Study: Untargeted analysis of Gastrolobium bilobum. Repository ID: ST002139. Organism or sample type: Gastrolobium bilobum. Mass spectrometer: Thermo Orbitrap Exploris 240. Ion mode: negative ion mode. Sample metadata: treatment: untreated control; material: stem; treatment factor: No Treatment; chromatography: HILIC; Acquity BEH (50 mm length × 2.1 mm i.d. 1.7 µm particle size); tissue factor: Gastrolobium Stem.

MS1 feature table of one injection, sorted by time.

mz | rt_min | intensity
182.9739 | 3.25 | 7.2e4
160.8420 | 3.25 | 2.7e5
229.0089 | 3.25 | 9.3e4
275.9061 | 3.25 | 5.1e4
61.9894 | 3.25 | 4.5e4
155.8742 | 3.26 | 1.1e5
400.8567 | 3.26 | 5.9e4
79.0176 | 3.26 | 5.0e4
234.8721 | 3.26 | 4.6e4
183.0033 | 3.26 | 5.6e4
202.0731 | 3.27 | 5.3e4
182.9729 | 3.27 | 6.2e4
326.9034 | 3.28 | 2.7e5
276.0337 | 3.28 | 6.0e4
228.9823 | 3.28 | 5.7e4
183.0034 | 3.28 | 4.5e4
162.8391 | 3.29 | 2.6e5
462.8784 | 3.29 | 5.5e4
227.0533 | 3.29 | 5.5e4
384.8620 | 3.30 | 5.4e4
164.8362 | 3.30 | 1.1e5
229.0089 | 3.30 | 7.4e4
80.0016 | 3.31 | 4.9e4
93.0078 | 3.31 | 4.6e5
228.9791 | 3.31 | 6.7e4
87.0087 | 3.31 | 1.4e5
182.9989 | 3.32 | 1.1e5
228.9793 | 3.33 | 5.5e4
79.0176 | 3.33 | 5.0e4
161.0456 | 3.33 | 4.5e4
93.0079 | 3.34 | 4.4e5
232.9445 | 3.34 | 7.8e4
316.8746 | 3.34 | 6.6e4
182.9780 | 3.34 | 1.0e5
384.9355 | 3.34 | 5.5e4
132.9918 | 3.35 | 4.7e5
333.9382 | 3.35 | 4.7e4
316.9480 | 3.35 | 1.2e5
229.0089 | 3.35 | 5.3e4
248.9605 | 3.35 | 2.6e5
129.9758 | 3.35 | 2.2e5
182.9994 | 3.35 | 8.8e4
240.8708 | 3.36 | 6.2e4
101.9809 | 3.37 | 6.9e4
168.8363 | 3.37 | 7.0e4
163.9858 | 3.37 | 5.6e4
344.9791 | 3.38 | 8.1e4
238.9317 | 3.38 | 6.1e4
91.0128 | 3.38 | 5.4e4
237.8711 | 3.38 | 4.6e4
172.8305 | 3.39 | 6.2e4
100.9336 | 3.39 | 4.7e5
68.9959 | 3.39 | 1.6e5
247.9600 | 3.39 | 1.4e5
91.0242 | 3.39 | 4.8e4
212.9791 | 3.39 | 1.3e5
227.0605 | 3.39 | 5.4e4
238.8701 | 3.40 | 4.9e4
242.8732 | 3.40 | 4.8e4
181.9472 | 3.40 | 4.5e4
367.9067 | 3.41 | 5.1e4
116.9285 | 3.41 | 3.9e5
93.0079 | 3.41 | 4.6e5
170.8332 | 3.41 | 8.6e4
102.9568 | 3.42 | 1.1e5
66.0098 | 3.42 | 9.1e4
197.9632 | 3.42 | 4.5e5
174.9262 | 3.42 | 5.2e4
194.9887 | 3.42 | 5.9e4
157.0118 | 3.42 | 4.7e4
129.9364 | 3.43 | 1.5e5
177.9031 | 3.44 | 1.1e5
119.9470 | 3.44 | 9.0e4
101.9414 | 3.44 | 6.6e4
68.9957 | 3.44 | 1.3e5
195.9058 | 3.44 | 7.3e4
223.9086 | 3.44 | 6.7e4
273.8911 | 3.44 | 5.7e4
306.9194 | 3.44 | 4.7e4
194.9058 | 3.45 | 3.9e5
171.9469 | 3.45 | 2.0e5
182.9779 | 3.45 | 5.4e4
119.9076 | 3.45 | 6.2e4
227.0606 | 3.46 | 4.5e4
215.8768 | 3.46 | 1.2e5
396.8912 | 3.46 | 5.8e4
173.9262 | 3.46 | 3.5e5
168.9894 | 3.46 | 8.2e4
213.8798 | 3.47 | 2.8e5
68.9958 | 3.47 | 1.1e5
328.9038 | 3.47 | 1.2e5
133.0143 | 3.47 | 5.5e4
93.0079 | 3.47 | 4.5e5
101.9337 | 3.47 | 3.5e5
147.9270 | 3.47 | 5.4e4
227.0587 | 3.48 | 4.9e4
196.9020 | 3.48 | 4.8e4
68.9957 | 3.49 | 9.4e4
252.9034 | 3.49 | 5.9e4
171.8315 | 3.49 | 1.8e5
173.8288 | 3.50 | 5.6e4
119.9243 | 3.50 | 4.7e4
101.9337 | 3.50 | 5.0e5
68.9957 | 3.50 | 9.1e4
227.0553 | 3.51 | 6.1e4
129.9758 | 3.52 | 1.2e5
96.0203 | 3.52 | 4.7e4
101.9337 | 3.52 | 5.8e5
259.8162 | 3.53 | 6.6e4
174.8871 | 3.53 | 6.1e4
201.9062 | 3.53 | 2.4e5
169.8340 | 3.54 | 3.6e5
75.0087 | 3.54 | 1.2e5
345.8944 | 3.54 | 5.0e4
144.9158 | 3.54 | 4.6e4
184.9159 | 3.54 | 8.5e4
167.8367 | 3.55 | 2.7e5
255.8222 | 3.55 | 1.5e5
227.0597 | 3.55 | 5.7e4
182.9001 | 3.55 | 5.3e4
345.8941 | 3.55 | 4.5e4
316.7392 | 3.56 | 1.1e5
218.8765 | 3.56 | 1.1e5
191.8579 | 3.56 | 6.3e4
257.8192 | 3.56 | 1.7e5
221.9029 | 3.56 | 5.7e4
318.7375 | 3.56 | 5.2e4
230.9014 | 3.56 | 4.9e4
142.9290 | 3.56 | 3.4e5
216.8805 | 3.56 | 1.7e5
197.8080 | 3.57 | 1.3e5
115.9207 | 3.57 | 3.7e5
198.8507 | 3.57 | 6.2e4
195.8109 | 3.57 | 9.7e4
144.9158 | 3.58 | 5.6e4
100.9293 | 3.58 | 5.6e4
256.8463 | 3.58 | 1.1e5
189.8614 | 3.58 | 6.5e4
293.1761 | 3.58 | 4.9e4
130.9396 | 3.59 | 4.6e4
325.8441 | 3.59 | 8.6e4
144.9156 | 3.59 | 5.7e4
89.0244 | 3.59 | 4.2e5
98.9391 | 3.60 | 3.6e5
68.9958 | 3.60 | 7.7e4
130.9394 | 3.60 | 5.3e4
277.9065 | 3.61 | 5.8e4
96.0203 | 3.61 | 4.5e4
208.8250 | 3.61 | 5.0e4
199.8050 | 3.61 | 5.9e4
115.9207 | 3.62 | 3.7e5
100.9293 | 3.62 | 6.0e4
144.9159 | 3.62 | 5.5e4
144.9160 | 3.63 | 4.9e4
100.9365 | 3.64 | 1.3e5
233.9363 | 3.64 | 5.6e4
142.9290 | 3.64 | 4.2e5
144.9306 | 3.65 | 6.1e4
227.0547 | 3.65 | 5.5e4
227.0585 | 3.66 | 5.8e4
200.8523 | 3.66 | 5.2e4
93.0079 | 3.66 | 3.5e5
100.9291 | 3.66 | 5.8e4
200.8520 | 3.66 | 4.7e4
100.9377 | 3.67 | 6.7e4
390.8420 | 3.67 | 5.9e4
68.9958 | 3.67 | 7.9e4
130.9397 | 3.67 | 7.0e4
144.9158 | 3.68 | 6.4e4
100.9293 | 3.68 | 6.2e4
115.9207 | 3.68 | 4.2e5
144.9157 | 3.70 | 5.4e4
144.9307 | 3.70 | 6.4e4
100.9279 | 3.70 | 5.2e4
82.0285 | 3.70 | 4.5e4
108.9356 | 3.71 | 4.7e4
99.9260 | 3.71 | 1.0e5
144.9158 | 3.71 | 5.8e4
100.9292 | 3.71 | 6.1e4
115.9207 | 3.72 | 4.0e5
295.8312 | 3.72 | 5.0e4
200.8540 | 3.72 | 4.6e4
115.9207 | 3.73 | 4.2e5
227.0601 | 3.73 | 5.6e4
144.9156 | 3.73 | 5.9e4
130.9396 | 3.74 | 8.2e4
462.8950 | 3.74 | 4.8e4
115.9207 | 3.74 | 4.1e5
100.9362 | 3.75 | 1.6e5
198.8508 | 3.75 | 4.6e4
99.9260 | 3.76 | 1.2e5
144.9159 | 3.76 | 5.6e4
200.8532 | 3.76 | 6.5e4
130.9396 | 3.76 | 6.6e4
98.9391 | 3.79 | 4.4e5
